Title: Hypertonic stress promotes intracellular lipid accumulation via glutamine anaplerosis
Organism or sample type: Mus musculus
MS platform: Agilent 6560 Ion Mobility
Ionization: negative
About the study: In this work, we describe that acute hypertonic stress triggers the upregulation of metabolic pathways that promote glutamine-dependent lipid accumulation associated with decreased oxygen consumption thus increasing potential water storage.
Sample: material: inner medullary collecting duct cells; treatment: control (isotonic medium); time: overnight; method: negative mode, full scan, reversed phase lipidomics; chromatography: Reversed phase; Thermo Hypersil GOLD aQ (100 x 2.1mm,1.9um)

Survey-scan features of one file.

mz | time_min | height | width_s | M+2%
297.002 | 15.66 | 1.2e4 | 22 | -
369.033 | 15.66 | 1.0e4 | 11 | -
283.006 | 15.66 | 1.0e4 | 7 | -
666.510 | 15.67 | 1.5e4 | 40 | -
831.779 | 15.67 | 1.3e4 | 15 | -
235.000 | 15.67 | 8.7e3 | 22 | -
212.998 | 15.67 | 8.6e3 | 22 | -
283.003 | 15.69 | 1.4e4 | 41 | -
214.995 | 15.69 | 9.3e3 | 24 | -
1025.067 | 15.69 | 8.7e3 | 30 | -
776.546 | 15.69 | 8.1e3 | 17 | -
731.726 | 15.71 | 1.8e4 | 12 | -
294.999 | 15.71 | 1.4e4 | 34 | -
901.668 | 15.71 | 1.2e4 | 11 | -
798.631 | 15.71 | 1.0e4 | 5 | -
1019.065 | 15.71 | 8.6e3 | 28 | -
806.621 | 15.72 | 1.3e4 | 31 | -
439.015 | 15.72 | 1.3e4 | 35 | -
284.997 | 15.72 | 1.2e4 | 12 | -
266.988 | 15.72 | 1.1e4 | 14 | -
772.624 | 15.74 | 2.1e4 | 14 | -
186.999 | 15.74 | 9.7e3 | 21 | -
771.634 | 15.74 | 9.5e3 | 6 | -
652.625 | 15.76 | 1.9e4 | 5 | -
830.593 | 15.76 | 1.4e4 | 102 | -
875.660 | 15.76 | 1.1e4 | 11 | -
260.998 | 15.77 | 1.0e4 | 11 | -
244.986 | 15.79 | 1.6e4 | 35 | -
695.034 | 15.79 | 1.3e4 | 32 | -
245.002 | 15.79 | 1.3e4 | 33 | -
1047.063 | 15.79 | 9.1e3 | 32 | -
931.862 | 15.79 | 8.5e3 | 6 | -
919.831 | 15.79 | 8.3e3 | 5 | -
983.731 | 15.81 | 1.9e4 | 10 | -
357.004 | 15.81 | 1.5e4 | 46 | -
381.001 | 15.81 | 1.5e4 | 51 | -
242.988 | 15.81 | 1.4e4 | 33 | -
305.007 | 15.81 | 1.2e4 | 15 | -
299.000 | 15.82 | 1.5e4 | 39 | -
733.725 | 15.82 | 1.1e4 | 8 | -
265.009 | 15.82 | 1.0e4 | 17 | -
271.191 | 15.82 | 9.7e3 | 24 | -
292.996 | 15.82 | 9.4e3 | 7 | -
222.999 | 15.82 | 9.2e3 | 27 | -
1071.069 | 15.82 | 8.0e3 | 13 | -
286.999 | 15.84 | 1.7e4 | 65 | -
266.998 | 15.84 | 1.2e4 | 11 | -
303.005 | 15.84 | 1.2e4 | 51 | -
971.062 | 15.84 | 9.3e3 | 37 | -
1043.067 | 15.84 | 9.1e3 | 38 | -
220.985 | 15.84 | 9.1e3 | 12 | -
1012.770 | 15.84 | 8.5e3 | 5 | -
896.674 | 15.86 | 1.8e4 | 31 | -
242.991 | 15.86 | 1.5e4 | 26 | -
1035.763 | 15.86 | 1.3e4 | 11 | -
873.054 | 15.86 | 1.1e4 | 48 | -
251.003 | 15.86 | 9.6e3 | 37 | -
1089.062 | 15.86 | 7.7e3 | 17 | -
986.756 | 15.87 | 2.4e4 | 10 | -
814.633 | 15.87 | 2.3e4 | 9 | -
817.797 | 15.87 | 1.7e4 | 34 | -
330.998 | 15.87 | 1.6e4 | 55 | -
1191.780 | 15.87 | 1.5e4 | 22 | -
431.005 | 15.87 | 1.5e4 | 23 | -
1194.923 | 15.87 | 1.4e4 | 151 | -
995.064 | 15.87 | 9.5e3 | 30 | -
1029.066 | 15.87 | 9.1e3 | 33 | -
973.063 | 15.87 | 9.1e3 | 34 | -
1049.068 | 15.87 | 8.7e3 | 25 | -
243.160 | 15.87 | 8.1e3 | 8 | -
1091.064 | 15.87 | 7.9e3 | 14 | -
264.996 | 15.89 | 1.3e4 | 24 | -
481.011 | 15.89 | 1.3e4 | 32 | -
491.020 | 15.89 | 1.2e4 | 57 | -
1165.763 | 15.89 | 1.2e4 | 17 | -
279.002 | 15.89 | 1.1e4 | 45 | -
219.004 | 15.89 | 9.8e3 | 45 | -
1035.066 | 15.89 | 8.3e3 | 26 | -
1037.067 | 15.89 | 8.2e3 | 18 | -
1053.068 | 15.89 | 8.0e3 | 14 | -
1051.068 | 15.89 | 7.8e3 | 9 | -
938.683 | 15.91 | 1.7e4 | 13 | -
369.004 | 15.91 | 1.6e4 | 31 | -
345.005 | 15.91 | 1.4e4 | 60 | -
337.006 | 15.91 | 1.4e4 | 35 | -
298.994 | 15.91 | 1.3e4 | 8 | -
305.020 | 15.91 | 1.1e4 | 10 | -
1069.071 | 15.91 | 7.8e3 | 15 | -
852.616 | 15.92 | 1.6e4 | 6 | -
297.001 | 15.92 | 1.3e4 | 21 | -
327.003 | 15.92 | 1.2e4 | 54 | -
267.006 | 15.92 | 1.1e4 | 6 | -
218.988 | 15.92 | 1.1e4 | 25 | -
815.784 | 15.92 | 1.0e4 | 19 | -
1041.069 | 15.92 | 8.8e3 | 40 | -
1057.069 | 15.92 | 8.3e3 | 22 | -
241.007 | 15.94 | 1.5e4 | 118 | -
274.999 | 15.94 | 1.3e4 | 48 | -
847.052 | 15.94 | 1.3e4 | 44 | -
271.002 | 15.94 | 1.1e4 | 10 | -
988.770 | 15.94 | 9.8e3 | 7 | -
989.064 | 15.94 | 9.1e3 | 46 | -
1027.068 | 15.94 | 8.7e3 | 30 | -
1023.067 | 15.94 | 8.1e3 | 30 | -
1065.067 | 15.94 | 7.9e3 | 6 | -
1133.068 | 15.94 | 7.7e3 | 6 | -
144.992 | 15.96 | 1.9e4 | 448 | -
276.996 | 15.96 | 1.5e4 | 44 | -
905.841 | 15.96 | 9.8e3 | 22 | -
1039.068 | 15.96 | 8.9e3 | 10 | -
1059.065 | 15.96 | 8.8e3 | 23 | -
273.009 | 15.97 | 1.4e4 | 63 | -
162.983 | 15.97 | 1.3e4 | 460 | -
285.001 | 15.97 | 1.3e4 | 55 | -
1073.066 | 15.97 | 8.0e3 | 13 | -
1055.072 | 15.97 | 8.0e3 | 13 | -
947.865 | 15.97 | 7.8e3 | 17 | -
176.998 | 15.99 | 1.4e4 | 146 | -
760.622 | 16.02 | 2.0e4 | 8 | -
940.687 | 16.02 | 2.0e4 | 16 | -
854.628 | 16.02 | 9.9e3 | 4 | -
776.756 | 16.02 | 8.8e3 | 15 | -
982.668 | 16.02 | 8.3e3 | 5 | -
397.016 | 16.04 | 1.2e4 | 14 | -
891.833 | 16.04 | 9.2e3 | 17 | -
829.799 | 16.06 | 2.1e4 | 12 | 72
816.582 | 16.06 | 1.1e4 | 67 | -
851.663 | 16.07 | 1.1e4 | 16 | -
806.766 | 16.07 | 8.6e3 | 6 | -
549.525 | 16.07 | 7.7e3 | 9 | -
799.669 | 16.09 | 2.3e4 | 18 | -
995.665 | 16.09 | 1.3e4 | 24 | -
1687.364 | 16.09 | 1.2e4 | 7 | -
854.661 | 16.09 | 1.1e4 | 6 | -
329.160 | 16.09 | 8.4e3 | 35 | -
818.801 | 16.09 | 8.1e3 | 12 | -
1004.769 | 16.11 | 2.4e4 | 7 | -
876.681 | 16.11 | 2.3e4 | 20 | -
239.059 | 16.11 | 1.1e4 | 4 | -
757.743 | 16.11 | 1.0e4 | 8 | -
956.656 | 16.12 | 8.4e3 | 11 | -
577.592 | 16.14 | 1.6e4 | 25 | -
745.741 | 16.14 | 1.2e4 | 21 | -
155.071 | 16.14 | 1.0e4 | 32 | -
633.618 | 16.14 | 9.6e3 | 30 | -
663.630 | 16.14 | 9.4e3 | 28 | -
923.066 | 16.14 | 8.1e3 | 9 | -
635.628 | 16.15 | 8.0e3 | 12 | -
1045.941 | 16.15 | 7.7e3 | 12 | -
242.991 | 16.17 | 1.4e4 | 12 | -
848.809 | 16.17 | 1.2e4 | 20 | -
896.640 | 16.17 | 1.1e4 | 4 | -
862.822 | 16.17 | 8.1e3 | 5 | -
863.654 | 16.19 | 1.4e4 | 25 | -
591.572 | 16.19 | 9.8e3 | 14 | -
866.664 | 16.20 | 1.0e4 | 19 | -
931.867 | 16.20 | 9.2e3 | 29 | -
985.747 | 16.22 | 1.0e4 | 5 | -
111.045 | 16.22 | 7.8e3 | 15 | -
325.005 | 16.24 | 1.2e4 | 9 | -
591.607 | 16.25 | 1.5e4 | 30 | -
263.004 | 16.25 | 1.0e4 | 11 | -
1033.056 | 16.25 | 7.9e3 | 9 | -
873.825 | 16.27 | 9.7e3 | 24 | -
980.768 | 16.29 | 2.3e4 | 11 | -
887.840 | 16.29 | 1.6e4 | 39 | -
773.773 | 16.29 | 1.4e4 | 24 | -
304.997 | 16.30 | 1.2e4 | 17 | -
1014.787 | 16.30 | 1.0e4 | 9 | -
373.186 | 16.30 | 8.4e3 | 11 | -
680.656 | 16.32 | 2.0e4 | 6 | -
264.991 | 16.34 | 1.3e4 | 51 | -
271.003 | 16.34 | 1.0e4 | 7 | -
260.997 | 16.34 | 9.2e3 | 15 | -
803.781 | 16.35 | 1.8e4 | 12 | -
369.033 | 16.35 | 1.1e4 | 10 | -
790.551 | 16.35 | 8.3e3 | 11 | -
265.009 | 16.37 | 9.8e3 | 10 | -
261.000 | 16.37 | 9.5e3 | 12 | -
945.878 | 16.37 | 8.6e3 | 24 | -
1079.068 | 16.37 | 8.1e3 | 17 | -
1175.071 | 16.37 | 7.6e3 | 8 | -
988.772 | 16.39 | 2.0e4 | 13 | -
305.020 | 16.39 | 1.2e4 | 20 | -
252.991 | 16.39 | 1.0e4 | 26 | -
1191.079 | 16.39 | 7.7e3 | 8 | -
294.995 | 16.40 | 1.1e4 | 12 | -
297.002 | 16.42 | 1.3e4 | 19 | -
266.999 | 16.42 | 1.1e4 | 32 | -
245.002 | 16.44 | 1.3e4 | 15 | -
931.058 | 16.45 | 1.2e4 | 441 | -
812.654 | 16.47 | 1.2e4 | 5 | -
185.082 | 16.47 | 7.9e3 | 7 | -
244.986 | 16.49 | 1.6e4 | 24 | -
214.996 | 16.49 | 1.1e4 | 33 | -
1044.935 | 16.50 | 1.4e4 | 154 | -
264.996 | 16.50 | 1.3e4 | 12 | -
255.006 | 16.50 | 1.2e4 | 8 | -
1006.786 | 16.50 | 9.3e3 | 4 | -
875.842 | 16.52 | 1.9e4 | 19 | -
244.991 | 16.52 | 1.9e4 | 13 | -
417.013 | 16.52 | 1.6e4 | 450 | -
296.998 | 16.52 | 1.4e4 | 15 | -
1037.787 | 16.52 | 1.2e4 | 5 | -
223.000 | 16.52 | 1.1e4 | 26 | -
1139.074 | 16.52 | 8.0e3 | 9 | -
357.004 | 16.54 | 2.0e4 | 403 | -
305.005 | 16.54 | 1.3e4 | 7 | -
1144.927 | 16.54 | 1.3e4 | 155 | -
315.007 | 16.54 | 1.2e4 | 26 | -
218.998 | 16.54 | 1.1e4 | 21 | -
1244.920 | 16.55 | 1.6e4 | 124 | -
964.774 | 16.55 | 1.4e4 | 10 | -
235.000 | 16.55 | 1.0e4 | 43 | -
1097.073 | 16.55 | 8.2e3 | 14 | -
871.847 | 16.57 | 1.1e4 | 7 | -
1023.066 | 16.57 | 1.1e4 | 391 | -
1007.066 | 16.57 | 9.4e3 | 79 | -
299.012 | 16.59 | 1.2e4 | 7 | -
1155.076 | 16.59 | 8.0e3 | 11 | -
285.001 | 16.60 | 1.6e4 | 137 | -
303.004 | 16.60 | 1.3e4 | 33 | -
1065.809 | 16.60 | 1.2e4 | 7 | -
909.057 | 16.60 | 1.1e4 | 439 | -
1171.076 | 16.60 | 8.1e3 | 11 | -
579.028 | 16.62 | 1.7e4 | 451 | -
457.017 | 16.62 | 1.4e4 | 168 | -
1013.778 | 16.62 | 1.2e4 | 5 | -
369.033 | 16.62 | 1.1e4 | 12 | -
873.854 | 16.62 | 9.7e3 | 7 | -
1004.770 | 16.62 | 9.7e3 | 4 | -
1394.913 | 16.62 | 8.6e3 | 13 | -
667.036 | 16.64 | 1.3e4 | 439 | -
1109.071 | 16.64 | 8.2e3 | 20 | -
940.770 | 16.65 | 1.6e4 | 11 | -
805.047 | 16.65 | 1.3e4 | 451 | -
1207.077 | 16.65 | 8.0e3 | 5 | -
630.963 | 16.65 | 8.0e3 | 8 | -
242.992 | 16.67 | 1.7e4 | 9 | -
477.020 | 16.67 | 1.6e4 | 449 | -
787.788 | 16.67 | 1.1e4 | 8 | -
1203.079 | 16.67 | 8.5e3 | 25 | -
1177.076 | 16.67 | 8.5e3 | 56 | -
829.050 | 16.69 | 1.3e4 | 455 | -
1008.799 | 16.70 | 1.8e4 | 11 | -
721.042 | 16.70 | 1.4e4 | 446 | -
475.019 | 16.72 | 1.5e4 | 449 | -
619.639 | 16.72 | 1.4e4 | 27 | -
831.051 | 16.72 | 1.3e4 | 452 | -
905.056 | 16.72 | 1.2e4 | 454 | -
243.004 | 16.72 | 1.0e4 | 24 | -
199.001 | 16.72 | 8.6e3 | 10 | -
531.015 | 16.74 | 1.6e4 | 122 | -
723.041 | 16.74 | 1.4e4 | 453 | -
347.007 | 16.74 | 1.4e4 | 226 | -
801.048 | 16.74 | 1.3e4 | 429 | -
255.005 | 16.74 | 1.2e4 | 25 | -
232.985 | 16.74 | 1.0e4 | 34 | -
1025.066 | 16.74 | 9.9e3 | 401 | -
1161.069 | 16.74 | 8.0e3 | 19 | -
515.022 | 16.75 | 1.8e4 | 443 | -
509.023 | 16.75 | 1.5e4 | 90 | -
231.004 | 16.75 | 1.5e4 | 92 | -
233.004 | 16.75 | 1.1e4 | 49 | -
265.009 | 16.75 | 1.1e4 | 53 | -
1205.077 | 16.75 | 8.1e3 | 17 | -
483.018 | 16.77 | 1.8e4 | 445 | -
245.002 | 16.77 | 1.6e4 | 33 | -
315.006 | 16.77 | 1.5e4 | 136 | -
294.998 | 16.77 | 1.4e4 | 44 | -
861.052 | 16.77 | 1.3e4 | 374 | -
220.985 | 16.77 | 1.1e4 | 66 | -
929.888 | 16.77 | 9.8e3 | 16 | -
337.001 | 16.79 | 1.6e4 | 18 | -
242.988 | 16.79 | 1.5e4 | 55 | -
283.005 | 16.79 | 1.4e4 | 92 | -
699.039 | 16.80 | 1.3e4 | 102 | -
311.004 | 16.80 | 1.1e4 | 89 | -
1119.072 | 16.80 | 9.7e3 | 391 | -
1121.070 | 16.80 | 8.9e3 | 57 | -
359.003 | 16.82 | 1.8e4 | 442 | -
1344.910 | 16.82 | 1.4e4 | 42 | -
166.994 | 16.82 | 8.5e3 | 25 | -
1165.074 | 16.82 | 8.0e3 | 20 | -
1167.075 | 16.82 | 7.9e3 | 18 | -
429.016 | 16.83 | 1.4e4 | 92 | -
625.033 | 16.83 | 1.4e4 | 448 | -
507.022 | 16.83 | 1.4e4 | 451 | -
745.041 | 16.83 | 1.3e4 | 453 | -
266.988 | 16.83 | 1.3e4 | 25 | -
369.034 | 16.83 | 1.1e4 | 7 | -
1369.916 | 16.83 | 9.2e3 | 7 | -
330.996 | 16.85 | 1.9e4 | 98 | -
447.018 | 16.85 | 1.7e4 | 444 | -
329.005 | 16.85 | 1.4e4 | 121 | -
273.015 | 16.85 | 1.3e4 | 16 | -
292.998 | 16.85 | 1.3e4 | 116 | -
1129.075 | 16.85 | 9.2e3 | 391 | -
1395.928 | 16.85 | 9.0e3 | 21 | -
401.010 | 16.87 | 2.2e4 | 141 | -
481.009 | 16.87 | 1.6e4 | 79 | -
541.025 | 16.87 | 1.5e4 | 448 | -
747.043 | 16.87 | 1.4e4 | 448 | -
180.991 | 16.87 | 1.4e4 | 152 | -
409.011 | 16.87 | 1.3e4 | 132 | -
823.048 | 16.87 | 1.3e4 | 451 | -
633.653 | 16.87 | 1.2e4 | 31 | -
187.000 | 16.87 | 1.0e4 | 110 | -
260.999 | 16.87 | 1.0e4 | 28 | -
845.830 | 16.87 | 1.0e4 | 8 | -
898.689 | 16.87 | 9.6e3 | 8 | -
1189.079 | 16.87 | 9.2e3 | 72 | -
211.000 | 16.87 | 9.1e3 | 21 | -
1113.074 | 16.87 | 8.9e3 | 379 | -
271.191 | 16.87 | 8.3e3 | 12 | -
301.005 | 16.88 | 1.7e4 | 107 | -
367.009 | 16.88 | 1.6e4 | 137 | -
254.988 | 16.88 | 1.6e4 | 98 | -
264.995 | 16.88 | 1.5e4 | 7 | -
303.002 | 16.88 | 1.5e4 | 24 | -
441.012 | 16.88 | 1.4e4 | 195 | -
603.031 | 16.88 | 1.4e4 | 449 | -
835.051 | 16.88 | 1.4e4 | 450 | -
681.035 | 16.88 | 1.3e4 | 450 | -
811.049 | 16.88 | 1.3e4 | 452 | -
799.049 | 16.88 | 1.3e4 | 448 | -
272.996 | 16.88 | 1.2e4 | 16 | -
1115.073 | 16.88 | 9.7e3 | 382 | -
317.160 | 16.88 | 8.9e3 | 17 | -
1151.074 | 16.88 | 8.2e3 | 52 | -
427.015 | 16.90 | 1.6e4 | 452 | -
675.037 | 16.90 | 1.6e4 | 449 | -
218.988 | 16.90 | 1.2e4 | 275 | -
1061.067 | 16.90 | 9.9e3 | 398 | -
593.031 | 16.92 | 1.5e4 | 446 | -
631.022 | 16.92 | 1.2e4 | 7 | -
895.055 | 16.92 | 1.2e4 | 454 | -
223.000 | 16.92 | 1.0e4 | 47 | -
1073.068 | 16.92 | 1.0e4 | 388 | -
1149.072 | 16.92 | 9.1e3 | 56 | -
537.022 | 16.93 | 1.7e4 | 447 | -
561.028 | 16.93 | 1.6e4 | 447 | -
192.991 | 16.93 | 1.6e4 | 149 | -
317.003 | 16.93 | 1.5e4 | 125 | -
621.033 | 16.93 | 1.5e4 | 449 | -
737.043 | 16.93 | 1.4e4 | 444 | -
677.035 | 16.93 | 1.4e4 | 449 | -
407.011 | 16.93 | 1.4e4 | 275 | -
699.039 | 16.93 | 1.3e4 | 356 | -
891.055 | 16.93 | 1.3e4 | 490 | -
997.794 | 16.93 | 1.1e4 | 5 | -
1117.072 | 16.93 | 9.3e3 | 389 | -
1023.807 | 16.93 | 8.6e3 | 5 | -
1187.079 | 16.93 | 8.2e3 | 30 | -
1191.080 | 16.93 | 7.9e3 | 5 | -
435.014 | 16.95 | 1.7e4 | 446 | -
345.002 | 16.95 | 1.6e4 | 60 | -
679.037 | 16.95 | 1.5e4 | 446 | -
539.025 | 16.95 | 1.4e4 | 450 | -
1071.070 | 16.95 | 1.0e4 | 386 | -
1091.070 | 16.95 | 9.6e3 | 380 | -
1105.071 | 16.95 | 9.5e3 | 392 | -
1039.803 | 16.95 | 9.4e3 | 4 | -
242.991 | 16.97 | 1.7e4 | 31 | -
485.018 | 16.97 | 1.5e4 | 449 | -
731.040 | 16.97 | 1.4e4 | 450 | -
425.013 | 16.97 | 1.4e4 | 439 | -
279.003 | 16.97 | 1.1e4 | 34 | -
459.018 | 16.98 | 1.4e4 | 352 | -
759.043 | 16.98 | 1.3e4 | 435 | -
283.000 | 16.98 | 1.3e4 | 18 | -
216.992 | 16.98 | 1.2e4 | 141 | -
983.062 | 16.98 | 1.1e4 | 436 | -
222.998 | 16.98 | 1.0e4 | 25 | -
283.017 | 16.98 | 9.5e3 | 10 | -
571.028 | 17.00 | 1.5e4 | 449 | -
619.030 | 17.00 | 1.5e4 | 447 | -
705.040 | 17.00 | 1.5e4 | 246 | -
337.028 | 17.00 | 1.3e4 | 17 | -
851.052 | 17.00 | 1.2e4 | 448 | -
927.059 | 17.00 | 1.1e4 | 482 | -
1201.079 | 17.00 | 8.2e3 | 21 | -
1421.946 | 17.02 | 2.4e4 | 18 | -
1447.961 | 17.02 | 1.9e4 | 18 | -
651.034 | 17.02 | 1.5e4 | 449 | -
917.888 | 17.02 | 1.4e4 | 19 | -
644.961 | 17.02 | 1.0e4 | 32 | -
199.000 | 17.02 | 9.2e3 | 23 | -
244.986 | 17.03 | 1.9e4 | 33 | -
271.004 | 17.03 | 1.3e4 | 33 | -
285.207 | 17.03 | 1.0e4 | 31 | -
212.997 | 17.03 | 9.9e3 | 38 | -
286.999 | 17.05 | 1.9e4 | 41 | -
966.789 | 17.05 | 1.6e4 | 7 | -
665.036 | 17.05 | 1.5e4 | 448 | -
1067.069 | 17.05 | 1.0e4 | 388 | -
631.029 | 17.07 | 1.3e4 | 18 | -
825.049 | 17.07 | 1.3e4 | 459 | -
857.052 | 17.07 | 1.3e4 | 425 | -
219.004 | 17.07 | 1.1e4 | 77 | -
